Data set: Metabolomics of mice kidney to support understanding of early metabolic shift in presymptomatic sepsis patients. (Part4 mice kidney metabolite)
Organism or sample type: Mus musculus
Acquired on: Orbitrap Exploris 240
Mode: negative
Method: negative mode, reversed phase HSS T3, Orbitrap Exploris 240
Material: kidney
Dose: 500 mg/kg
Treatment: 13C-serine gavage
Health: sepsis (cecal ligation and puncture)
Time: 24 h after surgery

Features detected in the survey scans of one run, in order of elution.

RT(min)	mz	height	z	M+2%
8.80	611.155	1.0e5	-	-
8.80	833.539	1.0e5	-	-
8.80	495.266	9.9e4	-	-
8.80	509.236	9.0e4	-	-
8.81	543.257	6.5e5	1	-
8.81	552.233	5.8e5	1	34
8.81	859.595	5.4e5	-	-
8.81	559.236	4.5e5	1	27
8.81	410.299	4.4e5	-	-
8.81	923.542	4.2e5	1	39
8.81	91.514	3.8e5	-	-
8.81	541.263	3.5e5	1	-
8.81	421.226	3.4e5	1	-
8.81	494.228	3.3e5	1	-
8.81	579.218	3.0e5	1	-
8.81	565.239	2.7e5	1	-
8.81	861.594	2.6e5	-	-
8.81	496.284	2.6e5	-	-
8.81	456.304	2.5e5	-	-
8.81	132.868	2.3e5	-	-
8.81	110.976	2.2e5	-	-
8.81	737.496	2.2e5	-	-
8.81	598.239	2.2e5	-	-
8.81	693.210	2.2e5	1	46
8.81	624.215	2.2e5	-	-
8.81	469.264	1.9e5	-	-
8.81	91.626	1.8e5	-	-
8.81	822.612	1.6e5	-	-
8.81	709.465	1.6e5	-	-
8.81	935.512	1.4e5	-	-
8.81	131.944	1.4e5	-	-
8.81	945.522	1.3e5	-	-
8.81	572.146	1.3e5	-	-
8.81	326.188	1.1e5	-	-
8.81	715.200	1.0e5	-	-
8.81	203.074	1.0e5	-	-
8.82	657.161	2.5e5	1	51
8.82	620.222	1.5e5	-	-
8.82	455.188	1.5e5	-	-
8.82	647.206	1.0e5	-	-
8.83	547.204	3.1e5	-	-
8.83	548.196	2.6e5	1	-
8.83	394.152	2.1e5	-	-
8.83	445.149	1.5e5	-	-
8.83	255.929	1.4e5	-	-
8.83	188.942	1.3e5	-	-
8.83	393.250	1.1e5	-	-
8.83	376.891	1.0e5	-	-
8.85	569.206	1.5e5	-	-
8.85	377.162	1.3e5	-	-
8.85	677.238	9.1e4	-	-
8.86	101.934	6.3e5	-	-
8.86	127.870	4.1e5	-	-
8.86	115.921	3.2e5	-	-
8.86	300.067	1.3e5	-	-
8.86	446.161	1.2e5	-	-
8.86	436.132	1.0e5	-	-
8.89	219.951	9.9e4	-	-
8.91	223.901	1.1e5	-	-
8.93	119.908	4.3e5	-	-
8.93	379.156	3.2e5	1	-
8.93	544.997	2.0e5	1	-
8.93	447.144	1.6e5	-	-
8.93	530.025	1.3e5	1	-
8.93	600.007	1.2e5	1	-
8.93	511.963	1.1e5	-	-
8.93	513.960	9.7e4	-	-
8.93	457.099	9.1e4	-	-
8.95	216.864	9.4e4	-	-
8.96	230.843	1.2e5	-	-
8.96	247.902	9.1e4	-	-
9.05	418.130	1.6e5	-	-
9.05	408.101	1.6e5	-	-
9.05	398.072	9.5e4	-	-
9.08	472.109	5.2e5	1	57
9.08	393.249	4.5e5	1	-
9.08	115.921	3.8e5	-	-
9.09	495.115	2.3e5	-	-
9.09	459.138	2.1e5	1	-
9.09	514.148	1.7e5	1	-
9.09	482.138	1.0e5	-	-
9.09	497.112	9.0e4	-	-
9.11	85.947	7.0e5	-	-
9.13	542.249	1.6e5	1	-
9.14	443.332	2.9e5	1	-
9.14	532.220	1.4e5	1	34
9.15	489.214	1.6e5	1	-
9.15	506.204	9.1e4	-	-
9.16	557.202	1.1e5	-	-
9.25	520.161	9.0e4	-	-
9.26	398.072	4.2e5	1	65
9.26	408.101	3.2e5	1	27
9.26	430.130	1.8e5	1	-
9.26	418.129	1.4e5	-	-
9.26	373.204	1.2e5	-	-
9.26	421.079	1.1e5	-	-
9.26	555.408	9.3e4	-	-
9.27	619.289	1.1e5	-	-
9.34	485.279	4.4e5	1	-
9.39	361.166	9.1e4	-	-
9.40	544.268	3.4e5	1	-
9.40	529.305	2.8e5	1	-
9.41	539.102	9.4e4	-	-
9.43	393.172	3.3e5	1	-
9.43	482.166	2.3e5	-	-
9.43	492.195	1.8e5	1	-
9.43	461.159	1.5e5	1	-
9.43	410.162	1.2e5	-	-
9.43	502.224	1.1e5	1	-
9.43	471.115	1.1e5	-	-
9.44	484.163	1.5e5	1	-
9.45	101.934	6.6e5	-	-
9.45	101.941	5.2e5	-	-
9.45	115.921	4.3e5	-	-
9.47	573.332	1.8e5	-	-
9.52	617.358	1.1e5	-	-
9.60	119.908	4.6e5	-	-
9.70	223.902	1.4e5	-	-
9.73	115.921	3.1e5	-	-
9.78	123.902	1.9e5	-	-
9.81	115.921	3.5e5	-	-
9.93	337.206	4.8e5	1	-
9.93	115.921	2.9e5	-	-
9.98	606.039	4.9e5	1	34
9.98	596.010	2.5e5	1	64
10.01	524.278	1.4e5	1	-
10.01	407.187	1.2e5	1	-
10.02	588.331	7.0e5	1	8
10.04	632.318	1.2e5	1	-
10.05	341.076	2.3e5	1	-
10.05	318.070	1.2e5	-	-
10.05	299.096	1.2e5	-	-
10.06	500.279	5.0e5	1	-
10.07	476.278	1.0e5	-	-
10.10	119.908	4.7e5	-	-
10.14	223.902	1.2e5	-	-
10.23	381.232	3.2e5	1	-
10.28	115.921	4.1e5	-	-
10.36	223.901	1.4e5	-	-
10.43	425.258	1.9e5	-	-
10.58	469.284	1.2e5	-	-
10.63	223.901	1.4e5	-	-
10.69	132.923	1.2e5	-	-
10.72	201.859	1.5e5	-	-
10.87	223.902	1.3e5	-	-
10.90	209.923	9.7e4	-	-
10.94	119.908	5.2e5	-	-
11.08	566.347	2.0e5	1	-
11.09	119.908	4.2e5	-	-
11.16	476.776	9.8e4	-	-
11.20	223.902	1.4e5	-	-
11.22	132.923	1.4e5	-	-
11.26	223.901	1.2e5	-	-
11.27	200.859	6.2e5	1	-
11.45	119.908	5.0e5	-	-
11.48	223.902	1.4e5	-	-
11.49	219.952	2.0e5	-	-
11.49	175.962	9.4e4	-	-
11.65	101.934	4.3e5	-	-
11.70	116.929	6.4e5	-	-
11.70	201.859	5.6e5	-	-
11.70	132.923	4.9e5	-	-
11.70	102.932	3.4e5	-	-
11.70	199.851	2.9e5	1	-
11.70	198.864	2.6e5	-	-
11.70	235.827	2.2e5	-	-
11.70	158.939	2.1e5	-	-
11.70	230.869	2.1e5	-	-
11.70	142.929	1.7e5	-	-
11.70	307.893	1.5e5	-	-
11.70	114.949	1.5e5	-	-
11.70	202.929	1.1e5	-	-
11.70	102.938	9.5e4	-	-
11.75	680.058	1.3e5	1	32
11.94	121.905	1.9e5	-	-
11.99	201.859	1.7e5	-	-
11.99	223.902	1.2e5	-	-
12.05	356.129	1.1e5	-	-
12.13	223.902	1.2e5	-	-
12.33	223.902	1.2e5	-	-
12.42	223.901	1.2e5	-	-
12.42	464.164	1.0e5	-	-
12.56	223.902	1.1e5	-	-
12.69	223.902	1.2e5	-	-
12.79	223.901	1.2e5	-	-
12.87	223.901	1.1e5	-	-
13.01	454.135	4.9e5	1	67
13.01	464.164	4.0e5	1	34
13.01	474.192	1.7e5	1	-
13.01	477.141	1.6e5	1	39
13.11	101.934	7.0e5	-	-
13.11	119.908	5.3e5	-	-
13.11	115.921	4.2e5	-	-
13.20	101.941	5.9e5	-	-
13.21	201.859	1.5e5	-	-
13.21	127.942	1.3e5	-	-
13.37	219.952	1.7e5	-	-
13.37	223.902	1.3e5	-	-
13.37	453.787	9.4e4	-	-
13.54	201.859	1.8e5	-	-
